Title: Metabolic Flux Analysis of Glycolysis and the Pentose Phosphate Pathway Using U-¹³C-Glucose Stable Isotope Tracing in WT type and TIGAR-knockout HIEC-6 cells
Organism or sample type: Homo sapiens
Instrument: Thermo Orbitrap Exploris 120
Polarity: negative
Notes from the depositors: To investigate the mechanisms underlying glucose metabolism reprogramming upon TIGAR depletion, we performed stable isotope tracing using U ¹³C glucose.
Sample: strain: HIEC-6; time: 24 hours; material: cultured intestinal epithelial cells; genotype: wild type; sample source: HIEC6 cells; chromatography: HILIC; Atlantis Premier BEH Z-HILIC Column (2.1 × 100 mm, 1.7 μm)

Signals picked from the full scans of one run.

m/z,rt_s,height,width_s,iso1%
640.2923,33,2.5e5,4,-
329.2334,33,1.4e6,2,21
297.1344,33,1.3e6,2,16
886.5468,33,3.4e5,5,45
509.2885,33,3.0e5,3,30
664.3811,33,2.6e5,4,-
883.5340,33,2.4e5,4,42
563.3468,33,2.3e5,3,39
608.3935,33,2.1e5,5,-
163.0612,33,1.9e5,2,-
508.3408,33,1.1e6,4,30
602.3464,33,9.4e5,4,34
568.3620,33,7.9e5,3,34
626.3463,33,7.3e5,4,-
506.3251,33,7.1e5,3,31
555.2723,33,6.4e5,4,32
201.1132,33,5.7e5,1,-
604.3626,33,4.7e5,3,38
636.3494,33,4.0e5,3,22
612.2609,33,3.9e5,2,25
464.3146,33,3.8e5,2,27
125.0972,33,3.8e5,1,-
73.0295,33,3.4e5,29,-
561.2928,33,3.1e5,3,23
566.3461,33,2.9e5,3,32
215.1653,33,2.5e5,1,-
335.1476,33,2.4e5,1,-
228.1030,33,2.4e5,1,-
349.2019,33,2.2e5,2,-
557.3201,33,2.1e5,3,-
529.2580,33,2.1e5,2,-
566.3826,33,2.0e5,3,-
129.0557,33,2.0e5,2,-
353.0697,33,1.9e5,2,-
552.3307,33,1.1e6,2,28
199.1339,33,9.8e5,2,8
210.1580,33,9.6e5,1,-
401.0878,33,9.5e5,1,20
557.3562,33,6.2e5,2,24
211.1340,33,5.8e5,3,18
537.3311,33,5.4e5,2,32
540.3307,33,5.3e5,2,23
578.3464,33,4.5e5,2,35
530.3011,33,4.2e5,2,28
258.9722,33,3.3e5,1,-
287.2228,33,3.0e5,2,-
345.2282,33,2.9e5,1,-
540.3671,33,2.6e5,2,37
256.1918,33,2.4e5,1,-
255.1602,33,2.1e5,2,-
600.3305,33,2.0e5,3,44
478.2939,34,1.6e6,2,19
524.2783,34,1.6e6,2,25
172.9914,34,1.3e6,1,-
277.0176,34,1.2e6,1,-
187.1340,34,1.1e6,1,12
526.2943,34,9.4e5,2,23
185.1183,34,8.2e5,2,12
498.2629,34,8.1e5,2,34
452.2782,34,8.1e5,2,22
177.0921,34,6.8e5,1,-
436.2833,34,5.2e5,2,29
435.2517,34,4.9e5,2,20
483.1695,34,4.8e5,1,24
209.0947,34,4.6e5,1,-
526.3144,34,4.2e5,2,24
503.2881,34,4.1e5,2,-
165.0557,34,3.9e5,1,-
514.3246,34,3.8e5,2,30
349.1060,34,3.5e5,1,-
365.1176,34,3.4e5,1,-
181.0506,34,3.3e5,1,-
462.2990,34,3.3e5,2,-
483.3196,34,3.2e5,1,25
287.1400,34,3.2e5,1,-
444.2239,34,3.2e5,1,-
197.1183,34,2.9e5,1,-
409.2360,34,2.8e5,2,29
94.0298,34,2.8e5,1,-
149.0608,34,2.8e5,1,-
221.0820,34,2.8e5,1,-
527.2864,34,2.7e5,2,-
487.3056,34,2.6e5,2,-
697.3570,34,2.4e5,2,-
600.2033,34,2.1e5,2,-
678.3988,34,1.9e5,2,31
193.0904,34,7.9e5,1,-
285.1262,34,6.0e5,2,21
329.1905,34,4.8e5,1,-
173.1183,34,3.4e5,1,-
134.0472,34,3.0e5,1,-
457.2361,34,2.7e5,2,47
367.2126,34,2.4e5,2,-
225.1609,34,2.3e5,1,-
180.1030,34,2.0e5,1,-
664.4194,34,2.0e5,2,-
380.2207,34,2.9e5,4,-
450.2626,34,2.1e5,2,-
281.0595,34,1.9e5,1,-
74.0070,34,1.6e6,1,-
289.1017,35,2.0e6,2,15
333.0915,35,8.8e5,2,15
418.0690,35,5.1e5,2,19
171.0598,35,4.3e5,2,-
166.0146,35,2.8e5,2,-
415.0945,35,4.8e5,2,19
461.9624,35,2.7e5,2,-
136.8917,35,1.3e6,6,-
188.9863,36,4.4e5,1,-
171.1027,36,3.1e5,7,16
112.9856,36,1.6e6,3,3
141.0170,36,1.1e6,6,-
167.8344,36,2.1e5,2,-
195.9058,37,3.8e5,22,-
163.8403,37,6.3e5,4,-
95.0251,37,3.3e5,1,-
118.9269,38,3.3e5,4,-
171.0485,38,2.3e5,9,-
136.8917,38,1.1e6,4,-
190.8592,39,2.1e5,5,-
135.8948,39,4.4e5,1,-
163.8403,39,6.9e5,2,-
144.8664,40,3.1e5,7,-
135.8948,41,4.5e5,3,-
172.9914,42,2.9e5,2,-
114.9341,42,5.1e5,4,-
136.8917,43,1.1e6,2,-
209.1547,43,3.5e5,12,-
171.1027,43,2.9e5,3,-
241.0830,43,2.8e5,7,-
234.9758,43,1.1e6,5,-
117.9287,43,1.1e6,3,-
163.8403,43,7.7e5,4,-
158.9391,44,1.9e6,5,-
207.0121,44,3.5e5,7,-
163.8403,45,7.5e5,1,-
135.8948,45,4.4e5,4,-
146.8634,45,2.3e5,13,-
158.9393,45,1.7e6,2,3
165.8373,45,7.7e5,14,-
304.9791,45,3.3e5,22,-
118.9269,45,2.9e5,9,-
194.9058,46,2.0e6,4,-
163.8403,46,7.7e5,4,-
192.0489,46,5.2e5,10,-
117.9287,46,1.0e6,3,-
167.8344,46,2.5e5,24,-
132.9002,46,2.0e5,4,-
136.8917,47,1.1e6,2,-
171.1027,47,3.2e5,8,-
115.0765,47,2.9e5,4,11
101.0608,48,2.5e5,7,-
158.9391,48,1.7e6,2,-
135.8948,48,4.4e5,3,8
194.9058,48,1.9e6,1,-
142.9249,48,3.2e5,4,-
146.9660,48,2.9e5,14,-
448.3069,48,2.0e5,24,-
154.9474,48,2.5e5,40,-
114.9343,49,4.2e5,1,-
285.1262,49,2.4e5,7,19
234.9758,49,1.1e6,7,-
158.9391,49,1.7e6,2,-
117.9287,49,9.8e5,1,-
111.0200,49,2.8e5,1,-
182.0459,50,5.0e5,4,8
73.0295,50,2.3e5,2,-
194.9058,50,1.8e6,4,-
135.8948,50,3.9e5,1,-
111.0200,50,3.5e5,2,-
117.9287,51,9.6e5,3,-
371.0594,51,7.0e5,9,-
118.9269,51,2.5e5,1,-
158.9391,52,1.7e6,2,-
141.0169,52,9.9e5,2,-
73.0295,52,2.6e5,2,-
85.0043,52,2.7e5,12,-
136.8917,52,1.1e6,2,-
114.9343,52,4.1e5,2,-
129.0557,53,5.8e5,5,8
209.8529,53,5.4e5,1,-
232.8592,53,4.6e5,1,-
186.8466,53,3.3e5,2,-
157.9009,53,2.6e5,2,-
233.8973,53,2.3e5,2,-
188.8437,53,2.3e5,2,-
165.0782,53,6.7e5,5,9
137.0833,53,4.1e5,5,-
141.0171,53,7.9e5,2,-
158.9392,53,1.5e6,1,-
163.8404,53,7.7e5,2,-
73.0295,53,2.4e5,1,-
190.8592,54,2.0e5,1,-
194.9058,54,1.7e6,2,-
158.9391,54,1.6e6,2,-
137.0357,54,2.1e5,3,-
149.0608,54,2.1e5,6,15
73.0295,55,2.5e5,4,-
135.8948,55,4.4e5,2,-
117.9287,55,9.7e5,3,-
